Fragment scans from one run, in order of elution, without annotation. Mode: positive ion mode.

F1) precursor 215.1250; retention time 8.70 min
**S (>30%)** 215.1253, 84.9610
**M (5-30%)** 92.9510, 88.0768, 173.0829, 143.9991, 163.1144, 108.1346
**W (<5%)** 50.9529

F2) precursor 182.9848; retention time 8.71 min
**S (>30%)** 84.9603, 113.9641
**M (5-30%)** 98.9857, 102.9719, 143.9987, 131.9759, 125.9880, 159.9713, 141.9597, 127.0170

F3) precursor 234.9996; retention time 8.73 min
**S (>30%)** 194.0962, 170.9576, 152.9469, 192.0837
**M (5-30%)** 101.0610, 172.9795, 192.0668, 217.1097, 173.0832

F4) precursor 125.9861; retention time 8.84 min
**S (>30%)** 124.0871
**M (5-30%)** 84.9613
**W (<5%)** 83.0618, 81.0715, 58.0663, 102.9717, 84.9567

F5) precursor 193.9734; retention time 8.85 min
**S (>30%)** 128.0193, 130.0167
**M (5-30%)** 129.0220, 146.0297, 100.0248, 110.0089, 86.9933, 105.0048, 89.0602, 102.0224

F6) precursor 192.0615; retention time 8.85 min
**S (>30%)** 128.0194
**M (5-30%)** 146.0298, 129.0221, 100.0248, 110.0090, 130.0167, 151.0353, 105.0038, 86.9943, 82.0144

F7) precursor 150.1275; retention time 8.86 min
**S (>30%)** 150.1298, 128.0193
**M (5-30%)** 100.0248, 89.0603, 105.0036, 146.0298, 118.0366, 86.9943, 134.0602, 110.0105

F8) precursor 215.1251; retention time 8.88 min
**S (>30%)** 215.1254, 84.9610, 92.9510
**M (5-30%)** 88.0770, 155.0719, 173.0823, 88.9540, 204.8780, 199.0975, 151.9871

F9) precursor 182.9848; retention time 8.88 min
**S (>30%)** 84.9604, 113.9640
**M (5-30%)** 98.9847, 143.9972, 102.9719, 131.9759, 127.0169, 159.9706, 125.9875
**W (<5%)** 167.0135

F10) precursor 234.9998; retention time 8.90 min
**S (>30%)** 194.0967, 170.9577, 152.9472
**M (5-30%)** 101.0610, 193.9761, 192.0822, 217.1088, 123.1148
**W (<5%)** 65.0910

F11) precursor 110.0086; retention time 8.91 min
**S (>30%)** 70.0665, 108.0823, 69.0457
**M (5-30%)** 87.0053

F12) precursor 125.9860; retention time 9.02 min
**S (>30%)** 124.0870
**M (5-30%)** 84.9611
**W (<5%)** 102.9713, 84.0453, 124.0403

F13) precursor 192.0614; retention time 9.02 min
**S (>30%)** 128.0194
**M (5-30%)** 146.0298, 100.0248, 129.0222, 110.0103, 130.0185, 151.0354, 105.0037, 86.9942, 82.0145

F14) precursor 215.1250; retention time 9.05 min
**S (>30%)** 215.1255
**M (5-30%)** 92.9511, 84.9609, 155.0719, 181.1235, 88.0768, 92.1186, 110.0093
**W (<5%)** 60.0228

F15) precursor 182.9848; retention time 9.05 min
**S (>30%)** 84.9603, 113.9638
**M (5-30%)** 98.9858, 143.9989, 102.9720, 131.9757, 141.9597, 127.0166, 125.9878, 159.9711

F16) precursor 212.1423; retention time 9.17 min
**S (>30%)** 88.9532, 212.1433, 84.9612
**M (5-30%)** 147.9898, 88.0772, 106.9647, 129.9807, 86.9572, 143.9988, 87.9572

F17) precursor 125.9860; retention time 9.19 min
**S (>30%)** 124.0872
**M (5-30%)** 84.9610
**W (<5%)** 83.0617, 83.8698, 92.1152

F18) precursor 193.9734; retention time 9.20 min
**S (>30%)** 128.0195, 130.0168
**M (5-30%)** 129.0206, 100.0249, 146.0298, 105.0037, 110.0092, 86.9934, 82.0145, 102.0225

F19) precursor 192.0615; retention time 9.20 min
**S (>30%)** 128.0194
**M (5-30%)** 146.0298, 100.0248, 129.0222, 110.0090, 130.0184, 151.0356, 105.0037, 86.9943, 82.0144

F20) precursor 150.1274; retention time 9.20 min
**S (>30%)** 150.1278, 128.0195, 100.0249
**M (5-30%)** 89.0603, 146.0319, 105.0049, 118.0353, 86.9943, 134.0603, 129.0222

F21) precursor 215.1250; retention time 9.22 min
**S (>30%)** 215.1288, 84.9612
**M (5-30%)** 92.9510, 88.0769, 92.1153, 92.1201, 173.0826, 114.1400, 213.1441, 66.9680

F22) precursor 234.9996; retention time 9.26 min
**S (>30%)** 194.0966, 170.9576, 152.9471
**M (5-30%)** 192.0833, 205.9699, 125.9646

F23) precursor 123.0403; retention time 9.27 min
**S (>30%)** 79.0185, 88.0237, 56.9656
**M (5-30%)** 70.0133
**W (<5%)** 97.0295, 83.0614, 79.0552, 106.0659, 80.0506, 61.0084

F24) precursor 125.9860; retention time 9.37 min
**S (>30%)** 124.0871
**M (5-30%)** 84.9612
**W (<5%)** 102.9719, 83.0613, 73.0589, 81.0711, 58.0663

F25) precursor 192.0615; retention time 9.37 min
**S (>30%)** 128.0193
**M (5-30%)** 146.0297, 100.0248, 129.0221, 110.0103, 130.0184, 151.0353, 105.0036, 86.9943, 118.0351

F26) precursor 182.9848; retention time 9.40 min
**S (>30%)** 84.9603, 113.9640
**M (5-30%)** 98.9857, 143.9968, 102.9718, 125.9879, 127.0169, 131.9753, 113.1086, 159.9707

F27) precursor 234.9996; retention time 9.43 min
**S (>30%)** 194.0967, 170.9577, 152.9468
**M (5-30%)** 192.0815, 192.0654, 53.9122

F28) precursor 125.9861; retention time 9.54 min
**S (>30%)** 124.0871
**M (5-30%)** 84.9608
**W (<5%)** 109.0774, 92.1152, 83.0619, 81.0710

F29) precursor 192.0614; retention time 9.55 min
**S (>30%)** 128.0193
**M (5-30%)** 146.0297, 100.0248, 129.0220, 130.0166, 110.0089, 151.0353, 105.0036, 86.9942, 82.0143

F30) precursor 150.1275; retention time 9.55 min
**S (>30%)** 150.1277, 128.0193
**M (5-30%)** 100.0247, 89.0602, 146.0296, 105.0037, 118.0364, 86.9942, 134.0617, 82.0151

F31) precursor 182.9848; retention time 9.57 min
**S (>30%)** 84.9604, 113.9641, 98.9847
**M (5-30%)** 143.9970, 102.9707, 131.9758, 125.9872, 127.0167, 141.9605
**W (<5%)** 159.9711

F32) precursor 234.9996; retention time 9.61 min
**S (>30%)** 194.0963, 170.9575, 152.9491
**M (5-30%)** 101.0605, 188.9713, 192.0828, 217.1098

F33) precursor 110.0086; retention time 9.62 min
**S (>30%)** 70.0658, 108.0811
**M (5-30%)** 69.0460, 67.0556

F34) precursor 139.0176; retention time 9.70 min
**S (>30%)** 56.9656
**M (5-30%)** 121.0412, 98.9851, 81.0454

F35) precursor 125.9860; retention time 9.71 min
**S (>30%)** 124.0870
**M (5-30%)** 84.9605, 124.0404
**W (<5%)** 83.0612, 81.0707, 123.1016, 52.9855, 71.0381

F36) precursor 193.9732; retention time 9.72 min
**S (>30%)** 128.0194, 130.0184
**M (5-30%)** 129.0221, 100.0248, 146.0298, 86.9943, 105.0049, 110.0103, 102.0223, 82.0152

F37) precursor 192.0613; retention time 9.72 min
**S (>30%)** 128.0194
**M (5-30%)** 146.0298, 100.0248, 129.0205, 110.0090, 130.0167, 151.0353, 105.0037, 86.9942, 82.0145

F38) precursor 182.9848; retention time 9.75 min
**S (>30%)** 84.9603
**M (5-30%)** 113.9640, 98.9847, 143.9972, 131.9763, 102.9719, 125.9881, 127.0174, 113.1087, 159.9708

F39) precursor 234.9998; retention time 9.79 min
**S (>30%)** 194.0965, 170.9576, 152.9491
**M (5-30%)** 101.0609, 192.0824, 193.9769, 160.8558, 172.9794, 162.8331, 106.8660

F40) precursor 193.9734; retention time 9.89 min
**S (>30%)** 128.0194, 130.0185
**M (5-30%)** 129.0221, 100.0248, 146.0299, 105.0038, 110.0091, 86.9942, 151.0352, 102.0224

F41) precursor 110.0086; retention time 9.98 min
**S (>30%)** 108.0811, 70.0659
**M (5-30%)** 69.0459, 82.0531

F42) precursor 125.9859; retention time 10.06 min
**S (>30%)** 124.0871
**M (5-30%)** 84.9608
**W (<5%)** 83.0617, 119.1121

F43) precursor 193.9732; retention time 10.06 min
**S (>30%)** 128.0193, 130.0184, 129.0222
**M (5-30%)** 146.0298, 100.0259, 110.0103, 105.0036, 89.0612, 86.9943, 151.0352

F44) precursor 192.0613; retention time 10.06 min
**S (>30%)** 128.0193
**M (5-30%)** 146.0297, 100.0247, 129.0220, 110.0089, 130.0183, 151.0352, 86.9942, 105.0036, 82.0144

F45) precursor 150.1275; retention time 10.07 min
**S (>30%)** 150.1276, 128.0193
**M (5-30%)** 100.0248, 89.0602, 146.0299, 105.0036, 118.0351, 86.9942, 82.0152, 110.0104

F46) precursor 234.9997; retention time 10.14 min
**S (>30%)** 194.0967, 170.9601, 152.9493
**M (5-30%)** 192.0826, 193.9766, 101.0611, 199.1583, 227.8588

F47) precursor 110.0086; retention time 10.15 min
**S (>30%)** 70.0658, 108.0823, 69.0461
**M (5-30%)** 90.0987

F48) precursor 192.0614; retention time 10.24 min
**S (>30%)** 128.0193
**M (5-30%)** 146.0298, 129.0220, 100.0248, 110.0089, 130.0167, 151.0352, 105.0036, 86.9942, 82.0144

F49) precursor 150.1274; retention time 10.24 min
**S (>30%)** 150.1277, 128.0194
**M (5-30%)** 100.0248, 89.0602, 105.0038, 146.0298, 118.0365, 86.9942, 82.0144, 129.0223

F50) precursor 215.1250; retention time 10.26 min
**S (>30%)** 215.1256
**M (5-30%)** 92.9511, 84.9609, 95.0871, 88.9542, 143.9992, 96.9802, 88.0776

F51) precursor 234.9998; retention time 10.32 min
**S (>30%)** 170.9575, 194.0962, 152.9492
**M (5-30%)** 193.9755, 173.0824, 184.1959, 114.0903, 189.1203, 232.1395, 97.9813

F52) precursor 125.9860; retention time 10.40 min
**S (>30%)** 124.0886
**M (5-30%)** 84.9612
**W (<5%)** 109.0775, 81.0716, 96.9772, 101.8874, 83.0615

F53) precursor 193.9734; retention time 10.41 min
**S (>30%)** 128.0194, 130.0185, 129.0222
**M (5-30%)** 100.0248, 146.0318, 105.0037, 86.9943, 110.0103, 118.0353, 82.0153

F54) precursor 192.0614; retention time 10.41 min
**S (>30%)** 128.0193
**M (5-30%)** 146.0298, 129.0204, 100.0248, 110.0089, 130.0167, 151.0353, 105.0036, 86.9941, 118.0352

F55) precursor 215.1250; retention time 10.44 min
**S (>30%)** 215.1255
**M (5-30%)** 84.9611, 92.9510, 143.9988, 213.1484, 173.0817

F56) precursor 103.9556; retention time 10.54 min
**S (>30%)** 102.1282, 64.0166
**M (5-30%)** 74.0972
**W (<5%)** 58.0664

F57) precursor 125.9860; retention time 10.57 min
**S (>30%)** 124.0886
**M (5-30%)** 124.0780
**W (<5%)** 84.9609, 83.0617, 81.0712, 107.8705, 102.9726, 92.0676

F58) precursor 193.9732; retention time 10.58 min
**S (>30%)** 128.0193, 130.0184, 129.0221
**M (5-30%)** 100.0247, 146.0298, 105.0037, 86.9942, 151.0351, 110.0089, 82.0144

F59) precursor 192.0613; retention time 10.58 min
**S (>30%)** 128.0193
**M (5-30%)** 146.0297, 100.0248, 129.0221, 130.0185, 151.0352, 110.0103, 105.0036, 86.9943, 82.0144

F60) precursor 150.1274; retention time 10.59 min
**S (>30%)** 150.1277, 128.0194
**M (5-30%)** 100.0247, 89.0603, 146.0297, 105.0038, 118.0354, 86.9942, 110.0091, 82.0152

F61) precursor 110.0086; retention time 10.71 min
**S (>30%)** 70.0659, 108.0825, 69.0459
**M (5-30%)** 85.9637

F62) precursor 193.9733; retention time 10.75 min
**S (>30%)** 128.0193, 130.0167
**M (5-30%)** 129.0221, 100.0248, 146.0296, 105.0036, 86.9941, 110.0102, 102.0223, 151.0352

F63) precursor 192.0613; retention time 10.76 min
**S (>30%)** 128.0194
**M (5-30%)** 146.0298, 129.0222, 100.0248, 110.0104, 130.0185, 151.0352, 86.9943, 105.0037, 118.0366

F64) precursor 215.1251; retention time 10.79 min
**S (>30%)** 215.1258, 84.9612
**M (5-30%)** 92.9509, 88.0769, 213.1452, 91.0841, 92.8876

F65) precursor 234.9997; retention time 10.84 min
**S (>30%)** 170.9577, 194.0963, 152.9475
**M (5-30%)** 192.0830, 101.0607, 193.9773, 228.9672, 174.9569, 218.7549, 162.1688

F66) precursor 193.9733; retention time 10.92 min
**S (>30%)** 128.0193, 130.0183
**M (5-30%)** 129.0220, 146.0297, 100.0247, 110.0089, 151.0352, 105.0035, 89.0603, 148.0291

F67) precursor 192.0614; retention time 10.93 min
**S (>30%)** 128.0193
**M (5-30%)** 146.0297, 129.0222, 100.0247, 130.0184, 110.0090, 151.0352, 86.9942, 105.0036, 118.0365

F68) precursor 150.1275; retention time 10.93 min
**S (>30%)** 150.1276, 128.0194
**M (5-30%)** 89.0603, 100.0258, 105.0037, 146.0317, 118.0351, 86.9942
**W (<5%)** 82.0152, 134.0616

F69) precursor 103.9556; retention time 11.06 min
**S (>30%)** 102.1281, 64.0165
**M (5-30%)** 74.0978
**W (<5%)** 58.0665

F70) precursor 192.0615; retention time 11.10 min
**S (>30%)** 128.0194
**M (5-30%)** 100.0248, 146.0298, 129.0204, 110.0090, 86.9933, 105.0037, 151.0353, 130.0168, 82.0144

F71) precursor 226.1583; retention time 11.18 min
**S (>30%)** 90.9772, 226.1588
**M (5-30%)** 158.9661, 119.9769, 117.9814, 161.9715
**W (<5%)** 163.9664, 114.9572, 95.0869, 109.1025

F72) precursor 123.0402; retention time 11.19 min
**S (>30%)** 88.0237, 79.0193, 83.0617

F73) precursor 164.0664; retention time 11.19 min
**S (>30%)** 100.0259, 118.0354, 162.1279, 124.0870
**M (5-30%)** 82.0148, 148.0769, 123.0414, 101.0260, 102.0232, 59.0504

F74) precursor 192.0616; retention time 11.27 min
**S (>30%)** 128.0194
**M (5-30%)** 146.0298, 100.0248, 129.0222, 151.0355, 86.9942, 105.0037, 110.0103, 130.0184, 82.0145

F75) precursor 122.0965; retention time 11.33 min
**S (>30%)** 122.0966

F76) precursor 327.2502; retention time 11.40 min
**S (>30%)** 98.9846, 327.2507, 285.0993
**M (5-30%)** 107.0504, 268.0950, 62.9434, 59.0117

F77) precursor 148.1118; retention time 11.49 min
**S (>30%)** 123.9646
**M (5-30%)** 148.1120, 64.9280, 105.9541
**W (<5%)** 135.1046, 124.9681

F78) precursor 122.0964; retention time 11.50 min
**S (>30%)** 122.0966
**W (<5%)** 122.0739

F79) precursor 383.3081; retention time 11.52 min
**S (>30%)** 383.3082, 69.0461
**W (<5%)** 338.3468, 318.0799, 167.2079, 110.9764, 137.8613, 166.0928, 62.0493, 56.9858

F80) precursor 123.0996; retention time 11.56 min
**S (>30%)** 123.1013
**M (5-30%)** 83.0610

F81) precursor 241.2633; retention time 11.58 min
**S (>30%)** 241.2638
**M (5-30%)** 90.9776
**W (<5%)** 92.1158, 165.0208, 99.0295

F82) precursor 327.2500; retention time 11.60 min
**S (>30%)** 327.2507, 98.9847, 151.0771, 95.0507, 293.2157
**M (5-30%)** 179.1455, 92.1151, 174.9942, 235.1721, 325.2387

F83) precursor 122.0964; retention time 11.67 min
**S (>30%)** 122.0966
**W (<5%)** 83.0615

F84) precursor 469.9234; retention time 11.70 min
**S (>30%)** 89.0602, 129.9875, 239.1484, 133.0859, 265.9616, 90.9772
**M (5-30%)** 158.9661, 197.9781, 240.1559, 226.9543

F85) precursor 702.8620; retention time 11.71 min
**S (>30%)** 90.9781, 226.9513, 158.9641
**M (5-30%)** 362.9328, 430.9183, 635.1743, 652.3903
**W (<5%)** 222.9184, 68.9199, 170.9173

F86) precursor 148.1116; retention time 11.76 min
**S (>30%)** 123.9645
**M (5-30%)** 148.1120, 64.9280, 105.9541
**W (<5%)** 124.9692, 135.1061

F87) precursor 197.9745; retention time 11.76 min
**S (>30%)** 90.9772
**M (5-30%)** 74.0972, 100.0760, 62.9826, 129.9890
**W (<5%)** 92.1172

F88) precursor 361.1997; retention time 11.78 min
**S (>30%)** 90.9772, 158.9640
**M (5-30%)** 226.9511, 197.0808
**W (<5%)** 184.8913, 303.1636

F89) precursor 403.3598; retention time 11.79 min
**S (>30%)** 283.2629, 90.9771, 129.9892
**M (5-30%)** 284.2664, 158.9641, 403.3603, 226.9544, 62.9830, 265.9673
**W (<5%)** 283.2345

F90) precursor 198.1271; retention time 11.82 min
**S (>30%)** 90.9771, 198.1276
**M (5-30%)** 74.0971, 100.0761
**W (<5%)** 62.9830, 129.9893

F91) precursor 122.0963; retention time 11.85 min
**S (>30%)** 122.0983
**W (<5%)** 83.0620

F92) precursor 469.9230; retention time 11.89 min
**S (>30%)** 129.9876, 90.9772, 265.9666, 89.0603
**M (5-30%)** 158.9664, 133.0878, 239.1528, 197.9770, 226.9542, 455.8870

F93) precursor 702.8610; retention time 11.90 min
**S (>30%)** 90.9771, 226.9513, 158.9644
**M (5-30%)** 362.9315, 92.1181, 335.0844, 599.3199, 428.8771, 197.0878, 359.3777

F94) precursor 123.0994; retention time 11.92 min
**S (>30%)** 123.1012, 83.0612

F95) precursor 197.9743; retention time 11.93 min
**S (>30%)** 90.9773
**M (5-30%)** 74.0972, 129.9875, 62.9825, 100.0762

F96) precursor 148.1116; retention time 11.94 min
**S (>30%)** 123.9645, 148.1120
**M (5-30%)** 64.9281, 105.9542
**W (<5%)** 135.1063, 124.9693

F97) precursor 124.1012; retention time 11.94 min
**S (>30%)** 122.0966
**M (5-30%)** 83.0612

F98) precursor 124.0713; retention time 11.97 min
**S (>30%)** 122.0966
**M (5-30%)** 83.0619

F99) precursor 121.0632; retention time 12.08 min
**S (>30%)** 82.0531
**M (5-30%)** 81.0453, 79.0297, 121.0641
**W (<5%)** 93.0452, 54.0347, 95.0609

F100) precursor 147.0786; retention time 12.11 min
**S (>30%)** 67.0298
**M (5-30%)** 108.0685, 147.0788, 107.0607
**W (<5%)** 105.0450, 66.0346, 68.0502

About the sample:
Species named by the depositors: Law enforcement seizures, Powder
Preparation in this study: Powders dissolved in methanol (1 mg/mL), diluted 1000-fold (about 1 mg/L). LC-HRMS in positive mode on Q Exactive (data-dependent acquisition) and Xevo G2-S QTOF (data-independent acquisition).
Study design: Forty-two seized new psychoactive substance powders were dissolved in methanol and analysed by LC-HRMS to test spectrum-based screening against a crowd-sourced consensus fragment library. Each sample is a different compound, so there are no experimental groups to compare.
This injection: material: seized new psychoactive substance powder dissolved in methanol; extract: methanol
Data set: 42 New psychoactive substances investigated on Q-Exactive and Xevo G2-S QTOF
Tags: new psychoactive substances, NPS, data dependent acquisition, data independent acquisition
